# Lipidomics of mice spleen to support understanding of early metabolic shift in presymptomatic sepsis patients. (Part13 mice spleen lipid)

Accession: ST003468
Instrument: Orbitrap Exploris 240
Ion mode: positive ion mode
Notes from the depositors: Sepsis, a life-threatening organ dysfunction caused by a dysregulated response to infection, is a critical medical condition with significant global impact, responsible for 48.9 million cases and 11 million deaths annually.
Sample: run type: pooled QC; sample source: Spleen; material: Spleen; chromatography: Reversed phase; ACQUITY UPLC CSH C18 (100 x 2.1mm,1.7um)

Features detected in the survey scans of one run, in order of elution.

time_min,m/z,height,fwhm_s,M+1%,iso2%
3.59,300.061,3.7e6,4,-,-
3.59,368.425,3.6e6,5,23,-
3.59,281.052,2.8e6,5,24,17
3.59,301.058,1.8e6,5,12,-
3.59,631.195,1.6e6,12,50,-
3.59,203.086,1.5e6,4,-,-
3.59,564.160,1.5e6,3,57,-
3.59,552.160,1.2e6,4,-,-
3.59,224.063,9.7e5,4,-,-
3.59,225.061,8.8e5,3,-,-
3.59,248.059,7.2e5,3,-,-
3.59,553.161,7.1e5,4,-,-
3.59,283.030,5.4e5,5,-,-
3.60,838.178,1.1e6,4,51,-
3.60,545.098,6.3e5,4,-,-
3.60,804.141,4.5e5,3,-,-
3.61,852.230,1.0e6,4,73,53
3.61,688.198,9.9e5,4,56,-
3.61,483.133,8.1e5,3,-,-
3.62,478.178,6.5e6,4,43,26
3.62,355.070,5.6e6,5,29,18
3.62,499.107,1.4e6,3,43,27
3.64,723.588,4.8e6,4,44,12
3.64,362.298,2.7e6,4,44,-
3.65,688.162,3.2e6,6,62,48
3.66,598.111,4.3e5,9,54,45
3.67,312.326,1.0e6,4,20,-
3.67,562.402,1.0e6,3,41,-
3.67,716.193,5.1e5,5,55,46
3.68,489.313,5.1e5,3,27,-
3.69,582.208,5.1e5,2,-,-
3.70,504.360,6.5e6,3,32,-
3.70,762.180,2.4e6,5,-,-
3.70,518.376,2.4e6,3,42,-
3.70,481.284,1.4e6,3,-,-
3.70,658.226,6.6e5,2,-,-
3.70,461.309,5.5e5,2,-,-
3.75,747.260,5.5e6,7,-,-
3.75,224.063,4.9e6,5,-,-
3.75,227.022,4.3e6,5,-,-
3.75,281.051,3.8e6,4,-,-
3.75,718.229,3.5e6,6,-,-
3.76,268.978,5.1e6,5,-,-
3.76,727.141,3.8e6,7,-,-
3.76,717.228,3.6e6,5,-,-
3.76,389.111,2.8e6,7,-,-
3.76,341.018,2.5e6,6,-,-
3.76,227.451,2.2e6,6,-,-
3.77,743.239,4.6e6,6,-,-
3.77,248.059,3.6e6,5,-,-
3.77,299.079,3.5e6,7,-,-
3.78,298.083,5.0e6,6,-,-
3.78,225.060,2.8e6,5,-,-
3.79,726.140,6.2e6,7,-,-
3.80,762.274,3.0e6,7,-,-
3.80,503.107,2.1e6,3,-,-
3.81,521.118,5.8e6,4,-,-
3.81,762.179,3.7e6,3,65,-
3.81,671.242,1.9e6,3,-,-
3.82,633.151,4.8e6,3,-,-
3.82,656.227,4.5e6,5,57,-
3.82,649.123,3.0e6,3,59,-
3.82,538.144,1.2e6,6,-,-
3.83,572.422,3.2e6,6,-,-
3.83,670.240,2.5e6,8,-,-
3.83,554.176,1.6e6,22,-,-
3.83,632.192,1.5e6,3,-,-
3.84,852.231,1.0e6,3,-,-
3.85,853.230,9.3e5,5,-,-
3.85,855.230,5.5e5,4,-,-
3.86,612.165,1.1e6,5,-,-
3.88,354.409,1.7e6,5,28,-
3.88,613.166,8.9e5,4,-,-
3.88,556.174,5.0e5,23,-,-
3.89,712.147,4.9e5,3,-,-
3.90,669.156,2.4e6,3,-,-
3.90,670.153,2.0e6,3,64,25
3.90,709.145,1.7e6,4,64,37
3.90,492.194,7.7e5,4,43,-
3.91,764.180,1.0e6,4,44,-
3.92,728.144,4.4e5,3,59,-
3.94,360.324,8.2e5,5,18,-
3.94,560.423,5.7e5,4,-,-
3.95,675.677,3.6e6,3,56,15
3.95,340.394,3.4e6,5,20,4
3.95,716.193,2.7e6,5,60,50
3.95,860.544,1.2e6,4,58,-
3.95,582.171,7.1e5,4,42,44
3.95,522.204,4.9e5,4,37,23
3.95,693.118,4.5e5,5,30,-
3.96,744.224,3.3e6,5,70,50
3.97,653.123,6.5e5,8,-,-
4.02,612.165,1.1e6,6,-,-
4.02,613.165,7.3e5,7,58,21
4.03,593.158,3.2e6,5,57,33
4.03,836.253,1.1e6,4,75,52
4.03,611.168,5.5e5,7,-,-
4.04,808.222,1.2e6,4,-,-
4.04,780.190,1.2e6,4,75,59
4.04,598.117,4.3e5,3,-,-
